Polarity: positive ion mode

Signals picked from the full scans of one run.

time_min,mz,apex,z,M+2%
15.71,547.495,1.7e1,-,-
15.71,531.368,1.3e1,-,-
15.71,117.963,1.2e1,-,-
15.71,286.901,1.2e1,-,-
15.72,664.661,3.9e1,-,-
15.72,548.509,3.8e1,-,-
15.72,245.882,3.0e1,-,-
15.72,549.501,2.9e1,-,-
15.72,570.595,2.4e1,-,-
15.72,666.696,2.2e1,-,-
15.72,509.470,1.8e1,-,-
15.73,524.520,4.2e1,-,-
15.73,646.619,4.2e1,-,-
15.73,614.560,2.9e1,-,-
15.73,615.551,2.0e1,-,-
15.74,648.636,4.7e1,-,-
15.74,623.629,3.0e1,-,-
15.74,927.243,2.8e1,1,-
15.74,514.521,2.1e1,-,-
15.74,102.129,2.1e1,-,-
15.75,540.545,5.3e1,-,-
15.75,582.591,4.4e1,-,-
15.75,591.565,2.9e1,-,-
15.75,182.193,2.5e1,-,-
15.75,558.498,2.4e1,-,-
15.75,576.543,5.2e1,1,-
15.75,636.633,5.0e1,1,-
15.75,536.516,5.0e1,-,-
15.75,508.489,3.2e1,-,-
15.75,690.678,3.1e1,-,-
15.75,635.616,3.0e1,-,-
15.75,611.627,2.7e1,-,-
15.75,511.497,2.1e1,-,-
15.75,640.670,2.1e1,-,-
15.75,505.430,1.2e1,-,-
15.76,537.506,2.9e1,-,-
15.76,284.915,2.6e1,-,-
15.76,637.624,2.4e1,-,-
15.76,643.594,2.1e1,-,-
15.76,696.672,2.1e1,-,-
15.76,217.110,1.4e1,-,-
15.77,577.541,3.7e1,-,-
15.77,621.609,3.3e1,-,-
15.77,551.530,3.0e1,-,-
15.77,623.613,2.7e1,-,-
15.77,506.460,2.6e1,-,-
15.77,509.341,2.2e1,-,-
15.77,601.522,2.2e1,-,-
15.77,528.540,1.7e1,-,-
15.77,716.185,1.4e1,-,-
15.78,602.547,5.2e1,-,-
15.78,589.530,2.6e1,-,-
15.78,570.458,2.1e1,-,-
15.78,156.995,1.4e1,-,-
15.78,102.091,9.1e0,-,-
15.79,223.985,3.0e1,-,-
15.79,498.499,2.8e1,-,-
15.79,670.629,2.8e1,-,-
15.79,668.619,2.5e1,-,-
15.79,487.350,1.4e1,-,-
15.80,546.502,3.5e1,-,-
15.80,686.631,3.3e1,-,-
15.80,644.607,3.3e1,-,-
15.80,677.670,2.2e1,-,-
15.80,655.595,1.8e1,-,-
15.80,493.443,1.5e1,-,-
15.80,124.088,1.1e1,-,-
15.81,540.540,5.1e1,-,-
15.81,632.609,4.5e1,-,-
15.81,526.531,3.8e1,-,-
15.82,574.533,4.0e1,-,-
15.82,186.982,3.6e1,-,-
15.82,565.540,3.4e1,-,-
15.82,520.469,2.7e1,-,-
15.82,509.476,2.2e1,-,-
15.82,516.458,1.5e1,-,-
15.83,610.616,4.8e1,-,-
15.83,600.540,3.5e1,-,-
15.83,508.471,3.4e1,-,-
15.83,642.591,3.2e1,-,-
15.83,506.469,2.6e1,-,-
15.83,136.021,1.3e1,-,-
15.84,243.886,5.4e1,-,-
15.84,563.526,3.7e1,-,-
15.84,587.522,2.5e1,-,-
15.84,698.647,1.9e1,-,-
15.84,485.484,1.0e1,-,-
15.85,508.478,3.6e1,-,-
15.85,560.523,3.3e1,-,-
15.85,633.600,2.9e1,-,-
15.85,675.639,2.6e1,-,-
15.85,716.683,2.3e1,-,-
15.85,456.450,1.3e1,-,-
15.85,273.177,1.0e1,-,-
15.86,582.591,4.6e1,1,-
15.86,574.519,4.5e1,-,-
15.86,553.546,3.8e1,-,-
15.86,498.486,3.5e1,-,-
15.86,661.632,2.8e1,-,-
15.86,561.502,2.7e1,-,-
15.86,284.910,2.3e1,-,-
15.86,492.448,1.7e1,-,-
15.86,728.702,1.6e1,-,-
15.86,156.990,7.1e0,-,-
15.86,662.636,4.2e1,-,-
15.86,658.624,3.9e1,-,-
15.86,145.953,3.0e1,-,-
15.86,535.493,2.4e1,-,-
15.86,927.231,2.3e1,-,-
15.86,542.565,2.2e1,-,-
15.86,401.292,2.1e1,-,-
15.86,718.716,1.9e1,-,-
15.86,527.539,1.5e1,-,-
15.86,691.486,9.1e0,-,-
15.86,459.301,8.1e0,-,-
15.87,618.595,5.0e1,-,-
15.87,524.515,4.5e1,-,-
15.87,595.584,4.2e1,-,-
15.87,619.587,3.8e1,-,-
15.87,510.494,3.5e1,-,-
15.87,630.588,3.4e1,-,-
15.87,559.506,2.2e1,-,-
15.87,518.464,2.1e1,-,-
15.87,100.962,9.1e0,-,-
15.88,646.618,4.7e1,1,-
15.88,549.512,2.8e1,-,-
15.88,764.494,8.1e0,-,-
15.89,591.563,3.2e1,-,-
15.89,558.496,2.8e1,-,-
15.89,673.639,1.6e1,-,-
15.89,639.173,9.1e0,-,-
15.90,567.567,3.6e1,-,-
15.90,665.661,3.3e1,-,-
15.90,186.982,3.1e1,-,-
15.90,537.505,2.6e1,-,-
15.91,648.639,4.9e1,-,-
15.91,638.648,4.4e1,-,-
15.91,186.978,3.1e1,-,-
15.91,692.695,2.8e1,-,-
15.91,617.575,2.7e1,-,-
15.91,245.878,2.0e1,-,-
15.91,579.556,4.6e1,-,-
15.91,512.516,2.7e1,-,-
15.91,532.486,2.5e1,-,-
15.91,470.468,1.6e1,-,-
15.91,136.023,1.6e1,-,-
15.92,548.511,4.5e1,-,-
15.92,674.650,3.5e1,-,-
15.92,103.956,2.3e1,-,-
15.92,528.408,1.6e1,-,-
15.92,571.499,1.6e1,-,-
15.93,579.570,4.3e1,-,-
15.93,422.381,1.4e1,-,-
15.93,719.695,1.3e1,-,-
15.94,560.515,3.2e1,-,-
15.94,498.514,2.8e1,-,-
15.94,528.536,2.1e1,-,-
15.94,509.469,1.7e1,-,-
15.95,650.648,5.2e1,-,-
15.95,644.599,3.9e1,-,-
15.95,605.577,3.6e1,-,-
15.95,649.635,3.5e1,-,-
15.95,633.594,3.5e1,-,-
15.95,704.680,2.2e1,-,-
15.96,632.609,5.0e1,-,-
15.96,648.628,4.8e1,-,-
15.96,616.580,4.0e1,-,-
15.96,245.887,2.0e1,-,-
15.96,102.094,1.0e1,-,-
15.97,596.601,5.0e1,-,-
15.97,688.661,3.7e1,-,-
15.97,676.671,3.6e1,-,-
15.97,339.345,3.1e1,-,-
15.97,629.577,2.9e1,-,-
15.97,541.547,2.3e1,-,-
15.97,509.478,2.2e1,-,-
15.97,545.474,1.1e1,-,-
15.97,652.658,3.7e1,-,-
15.97,567.562,3.7e1,-,-
15.97,621.601,3.6e1,-,-
15.97,647.608,2.8e1,-,-
15.97,397.291,2.3e1,-,-
15.97,115.966,2.3e1,-,-
15.97,570.583,2.2e1,-,-
15.98,574.531,4.4e1,-,-
15.98,548.518,4.1e1,-,-
15.98,551.532,3.5e1,-,-
15.98,702.671,3.1e1,-,-
15.98,539.539,3.0e1,-,-
15.98,525.517,2.6e1,-,-
15.98,508.478,2.5e1,-,-
15.98,102.129,1.7e1,-,-
15.99,589.545,3.2e1,-,-
15.99,384.342,3.1e1,-,-
15.99,937.598,1.6e1,-,-
16.00,243.883,3.9e1,-,-
16.00,677.657,3.0e1,-,-
16.00,597.618,1.8e1,-,-
16.00,105.956,1.5e1,-,-
16.00,165.991,1.4e1,-,-
16.00,790.590,1.1e1,-,-
16.01,616.570,4.6e1,-,-
16.01,630.594,4.5e1,-,-
16.01,593.579,4.3e1,-,-
16.01,534.501,3.8e1,-,-
16.01,577.532,3.6e1,-,-
16.01,523.498,2.9e1,-,-
16.01,518.466,2.2e1,-,-
16.02,536.517,5.1e1,-,-
16.02,662.652,4.5e1,-,-
16.02,635.618,3.8e1,-,-
16.02,633.594,3.6e1,-,-
16.02,666.668,3.2e1,-,-
16.02,637.629,3.1e1,-,-
16.02,645.596,2.4e1,-,-
16.02,684.622,2.4e1,-,-
16.02,559.483,1.8e1,-,-
16.02,726.672,1.7e1,-,-
16.02,760.735,1.1e1,-,-
16.02,146.983,3.3e1,-,-
16.02,498.498,2.8e1,-,-
16.02,511.508,1.6e1,-,-
16.03,678.666,3.5e1,-,-
16.03,677.669,2.6e1,-,-
16.04,607.587,4.4e1,-,-
16.04,339.341,2.7e1,-,-
16.04,142.990,2.0e1,-,-
16.04,559.498,2.0e1,-,-
16.05,644.605,3.7e1,-,-
16.05,688.661,3.3e1,-,-
16.05,556.576,2.5e1,-,-
16.05,647.625,2.3e1,-,-
16.05,671.619,2.1e1,-,-
16.06,567.556,3.8e1,-,-
16.06,492.451,1.5e1,-,-
16.07,605.565,3.9e1,-,-
16.07,656.600,3.8e1,-,-
16.07,563.526,2.9e1,-,-
16.07,445.313,2.0e1,-,-
16.07,102.124,1.5e1,-,-
16.07,653.548,1.3e1,-,-
16.08,536.509,5.1e1,-,-
16.08,658.627,3.8e1,-,-
16.08,526.525,3.5e1,-,-
16.08,615.550,2.5e1,-,-
16.08,535.492,2.3e1,-,-
16.08,528.541,2.1e1,-,-
16.08,538.519,5.4e1,1,-
16.08,652.656,3.8e1,-,-
16.08,645.597,3.0e1,-,-
16.08,512.507,3.0e1,-,-
16.08,549.526,2.7e1,-,-
16.08,663.648,2.6e1,-,-
16.08,494.460,2.5e1,-,-
16.08,728.670,2.2e1,-,-
16.08,543.450,1.0e1,-,-
16.09,182.193,3.5e1,-,-
16.09,484.481,2.3e1,-,-
16.09,715.191,1.9e1,-,-
16.09,102.093,1.7e1,-,-
16.10,413.274,3.1e1,-,-
16.10,694.712,2.8e1,-,-
16.10,928.217,1.8e1,-,-
16.10,335.279,1.4e1,-,-
16.11,595.585,4.8e1,-,-
16.11,548.505,4.3e1,-,-
16.11,574.532,4.1e1,-,-
16.11,141.981,3.5e1,-,-
16.11,510.498,3.1e1,-,-
16.11,680.698,3.0e1,-,-
16.11,527.535,2.2e1,-,-
16.11,679.688,2.2e1,-,-
16.12,551.530,3.8e1,-,-
16.12,512.517,3.3e1,-,-
16.12,141.985,2.8e1,-,-
16.12,718.695,2.0e1,-,-
16.13,482.452,3.4e1,-,-
16.13,686.644,3.0e1,-,-
16.13,555.566,2.9e1,-,-
16.13,570.598,1.7e1,-,-
16.13,184.986,4.9e1,-,-
16.13,593.574,4.2e1,-,-
16.13,670.609,2.7e1,-,-
16.13,498.492,2.5e1,-,-
16.13,514.521,2.3e1,-,-
16.13,103.955,2.3e1,-,-
16.13,584.606,1.9e1,-,-
16.13,470.455,1.3e1,-,-
16.14,562.536,4.8e1,-,-
16.14,603.550,4.3e1,-,-
16.14,635.621,4.2e1,-,-
16.14,565.536,3.3e1,-,-
16.14,496.482,3.0e1,-,-
16.14,668.646,2.7e1,-,-
16.14,730.713,1.9e1,-,-
16.14,186.982,1.8e1,-,-
16.15,658.615,3.9e1,-,-
16.15,534.507,3.7e1,-,-
16.15,631.582,3.6e1,-,-
16.15,677.650,2.9e1,-,-
16.15,533.479,1.7e1,-,-
16.15,713.680,1.3e1,-,-
16.16,602.558,5.0e1,-,-
16.16,610.620,4.7e1,-,-
16.16,586.527,3.0e1,-,-
16.16,706.713,2.7e1,-,-
16.16,549.502,2.2e1,-,-
16.16,380.339,1.6e1,-,-
16.16,170.091,1.3e1,-,-
16.16,100.014,1.2e1,-,-
16.17,243.885,3.6e1,-,-
16.17,401.282,3.1e1,-,-
16.17,673.635,2.6e1,-,-
16.17,508.476,2.5e1,-,-
16.17,669.608,2.1e1,-,-
16.17,500.508,2.0e1,-,-
16.17,509.480,1.7e1,-,-
16.17,755.686,9.1e0,-,-
16.18,646.614,5.1e1,-,-
16.18,672.635,3.5e1,-,-
16.18,560.520,3.3e1,-,-
16.18,649.640,3.3e1,-,-
16.18,583.570,3.2e1,-,-
16.18,413.270,2.8e1,-,-
16.18,520.480,2.4e1,-,-
16.18,112.088,2.2e1,-,-
16.18,495.450,2.1e1,-,-
16.18,136.020,2.1e1,-,-
16.18,705.549,1.9e1,-,-
16.18,703.673,1.7e1,-,-
16.18,577.393,1.6e1,-,-
16.19,660.636,4.3e1,-,-
16.19,111.521,3.1e1,-,-
16.19,140.998,3.0e1,-,-
16.19,547.485,2.6e1,-,-
16.19,927.231,2.1e1,1,-
16.19,694.718,1.9e1,-,-
16.19,731.674,1.8e1,-,-
16.19,724.686,1.7e1,-,-
16.19,588.545,3.9e1,-,-
16.19,633.599,3.2e1,-,-
16.19,704.678,2.4e1,-,-
16.19,525.516,2.4e1,-,-
16.19,732.712,1.9e1,-,-
16.19,113.012,1.4e1,-,-
16.19,440.352,1.2e1,-,-
16.19,483.469,1.0e1,-,-
16.20,627.533,2.3e1,-,-
16.20,494.459,1.6e1,-,-
16.21,624.637,4.8e1,-,-
16.21,553.539,4.1e1,-,-
16.21,619.572,3.9e1,-,-
16.21,577.542,3.6e1,-,-
16.21,546.500,2.8e1,-,-
16.21,572.511,2.5e1,-,-
16.21,503.422,1.2e1,-,-
16.21,505.443,1.2e1,-,-
16.22,551.520,4.4e1,-,-
16.22,565.534,3.8e1,-,-
16.22,623.612,3.7e1,-,-
16.22,583.593,2.8e1,-,-
16.22,506.461,2.0e1,-,-
16.22,484.474,2.0e1,-,-
16.22,533.490,1.7e1,-,-
16.23,593.582,5.0e1,-,-
16.23,591.551,4.3e1,-,-
16.23,621.611,4.2e1,-,-
16.23,536.504,4.1e1,-,-
16.23,563.531,3.9e1,-,-
16.23,629.567,2.8e1,-,-
16.23,613.543,2.6e1,-,-
16.23,487.371,2.4e1,-,-
16.23,686.657,2.3e1,-,-
16.23,217.103,2.2e1,-,-
16.24,650.643,5.3e1,-,-
16.24,595.596,4.5e1,-,-
16.24,588.538,4.2e1,-,-
16.24,690.671,3.5e1,-,-
16.24,642.588,3.3e1,-,-
16.24,140.994,3.0e1,-,-
16.24,339.343,1.9e1,-,-
16.24,521.475,1.8e1,-,-
16.24,113.015,1.5e1,-,-
16.24,716.193,1.2e1,-,-
16.24,102.071,8.0e0,-,-
16.24,562.526,4.9e1,-,-
16.24,676.663,4.4e1,-,-
16.24,605.579,4.1e1,-,-
16.24,581.569,4.1e1,-,-
16.24,445.317,2.2e1,-,-
16.25,603.546,3.9e1,-,-
16.25,589.537,3.1e1,-,-
16.25,555.569,2.7e1,-,-
16.25,683.608,2.0e1,-,-
16.25,509.485,1.9e1,-,-
16.26,662.649,4.6e1,-,-
16.26,615.544,3.4e1,-,-
16.26,631.576,3.0e1,-,-
16.26,520.493,2.5e1,-,-
16.26,698.650,2.4e1,-,-
